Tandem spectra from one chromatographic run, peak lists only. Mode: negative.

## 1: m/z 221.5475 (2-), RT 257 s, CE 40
55.482(12)
59.013(13)
92.995(13)
113.001(13)
123.701(12)
153.017(26)
174.920(36)
192.929(100)
202.914(15)
206.024(21)
217.545(58)
217.572(28)
301.002(18)
345.582(13)

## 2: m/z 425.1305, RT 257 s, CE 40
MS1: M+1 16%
57.692(47)
70.637(41)
73.785(38)
92.626(41)
107.675(37)
156.966(44)
214.358(91)
221.567(70)
221.590(91)
271.355(48)
300.981(53)
425.137(100)

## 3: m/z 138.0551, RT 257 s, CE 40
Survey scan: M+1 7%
60.707(42)
62.367(100)
63.497(46)
76.692(47)
97.428(47)
103.806(50)

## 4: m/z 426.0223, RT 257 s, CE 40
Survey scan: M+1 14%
68.837(33)
78.716(40)
78.958(73)
84.333(37)
89.654(34)
94.723(33)
129.650(35)
179.658(36)
214.337(74)
214.393(43)
221.573(100)
221.596(60)
274.441(40)
300.984(50)

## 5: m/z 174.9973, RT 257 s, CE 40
118.965(32)
146.960(100)

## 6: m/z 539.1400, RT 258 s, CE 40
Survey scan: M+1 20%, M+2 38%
109.080(45)
295.061(44)
300.987(100)
312.359(47)

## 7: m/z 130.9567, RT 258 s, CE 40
74.888(100)

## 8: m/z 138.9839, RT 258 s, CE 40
62.368(88)
103.566(83)
107.517(86)
119.979(100)

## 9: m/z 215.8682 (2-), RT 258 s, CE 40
50.599(22)
54.419(25)
54.644(22)
57.197(22)
90.962(20)
125.872(100)
144.031(35)
156.035(23)
157.864(58)
190.301(21)
207.077(24)
218.224(31)
221.573(59)
221.605(21)

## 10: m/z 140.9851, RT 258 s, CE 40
50.935(49)
52.909(48)
53.593(47)
58.395(46)
58.573(48)
62.350(100)
64.376(54)
104.597(49)

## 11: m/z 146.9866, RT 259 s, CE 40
63.054(75)
97.045(100)
99.858(78)
122.879(79)

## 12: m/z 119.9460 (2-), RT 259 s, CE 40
53.887(41)
92.653(53)
115.484(45)
123.825(51)
125.318(41)
172.394(43)
173.645(48)
181.102(41)
220.001(48)
221.559(100)
221.582(97)

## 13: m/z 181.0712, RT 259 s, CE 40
59.013(11)
68.995(5)
71.013(13)
89.023(13)
92.919(25)
92.993(43)
101.023(17)
112.985(44)
136.909(17)
136.983(100)
151.004(5)
152.917(9)
166.026(9)
181.073(32)

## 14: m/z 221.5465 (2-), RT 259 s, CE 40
62.372(25)
71.013(17)
92.995(24)
101.024(21)
153.018(51)
158.924(21)
174.920(51)
175.919(19)
192.929(100)
202.914(23)
206.023(23)
217.892(91)
300.987(27)
322.708(16)

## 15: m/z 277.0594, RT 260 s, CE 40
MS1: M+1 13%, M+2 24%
61.352(55)
62.466(100)
84.062(49)
159.100(52)
191.685(59)
195.787(64)
240.476(54)

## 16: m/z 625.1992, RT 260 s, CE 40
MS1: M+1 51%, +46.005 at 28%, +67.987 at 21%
69.961(10)
121.030(10)
215.977(100)
300.984(24)

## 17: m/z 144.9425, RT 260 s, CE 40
70.405(96)
70.505(96)
79.042(97)
101.336(99)
103.475(100)
106.603(95)

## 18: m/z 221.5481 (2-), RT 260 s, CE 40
52.034(12)
57.614(12)
58.030(13)
59.013(14)
71.013(15)
127.390(12)
153.018(39)
174.920(48)
190.999(14)
192.928(100)
202.917(18)
206.025(26)
286.824(13)
301.001(12)

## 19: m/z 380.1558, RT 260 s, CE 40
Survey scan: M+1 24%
59.907(21)
82.004(24)
146.082(53)
167.851(21)
210.972(25)
219.998(100)
300.985(28)
345.917(25)

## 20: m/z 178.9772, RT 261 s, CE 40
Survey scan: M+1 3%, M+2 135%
59.013(6)
71.013(3)
78.958(2)
89.024(4)
90.997(39)
92.995(4)
122.959(4)
134.987(100)
150.953(16)
161.045(3)
164.012(2)
178.979(35)

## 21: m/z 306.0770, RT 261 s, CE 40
146.961(61)
148.057(63)
215.916(91)
215.962(61)
218.999(63)
300.993(63)
306.080(100)

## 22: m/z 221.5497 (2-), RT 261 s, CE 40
62.380(20)
97.564(13)
153.017(28)
158.924(14)
174.920(30)
190.555(12)
191.000(18)
192.929(100)
193.930(17)
206.023(19)
216.794(36)
216.820(55)
259.005(14)
300.982(23)

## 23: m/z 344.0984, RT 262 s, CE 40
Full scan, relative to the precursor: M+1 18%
89.024(11)
151.128(12)
164.037(15)
216.765(100)
257.867(12)
300.984(24)
344.102(25)

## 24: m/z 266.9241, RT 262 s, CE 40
61.086(16)
135.032(44)
150.042(25)
151.026(29)
176.948(14)
217.000(100)

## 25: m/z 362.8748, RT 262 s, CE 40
149.069(17)
168.965(14)
202.930(18)
214.782(100)
214.809(93)
260.054(15)
300.997(53)
317.092(17)

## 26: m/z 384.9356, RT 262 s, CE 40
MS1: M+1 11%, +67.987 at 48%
112.986(100)
168.829(32)
182.098(29)
186.788(33)
203.882(32)
233.063(31)
300.988(71)

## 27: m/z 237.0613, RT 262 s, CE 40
64.030(18)
68.878(17)
87.925(19)
103.919(24)
132.991(22)
152.997(45)
164.966(19)
218.048(100)

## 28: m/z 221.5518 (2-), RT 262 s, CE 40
59.013(15)
92.996(22)
101.024(15)
115.266(16)
152.979(16)
153.018(36)
158.925(21)
174.920(55)
176.936(16)
192.929(100)
202.915(25)
206.024(30)
218.023(19)
300.992(22)

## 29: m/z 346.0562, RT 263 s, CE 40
73.093(34)
78.958(100)
133.106(25)
301.001(50)
346.059(68)

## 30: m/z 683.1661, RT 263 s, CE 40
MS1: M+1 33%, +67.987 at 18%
80.017(19)
114.055(17)
219.223(100)
242.959(21)
270.729(20)
293.184(23)
300.982(41)

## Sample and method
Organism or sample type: Triticum aestivum
Instrument: Thermo Q Exactive HF-X Orbitrap
Extract: 80% methanol
Method: negative polarity, C18
Material: grain
Strain: Zhoumai 22
Sample: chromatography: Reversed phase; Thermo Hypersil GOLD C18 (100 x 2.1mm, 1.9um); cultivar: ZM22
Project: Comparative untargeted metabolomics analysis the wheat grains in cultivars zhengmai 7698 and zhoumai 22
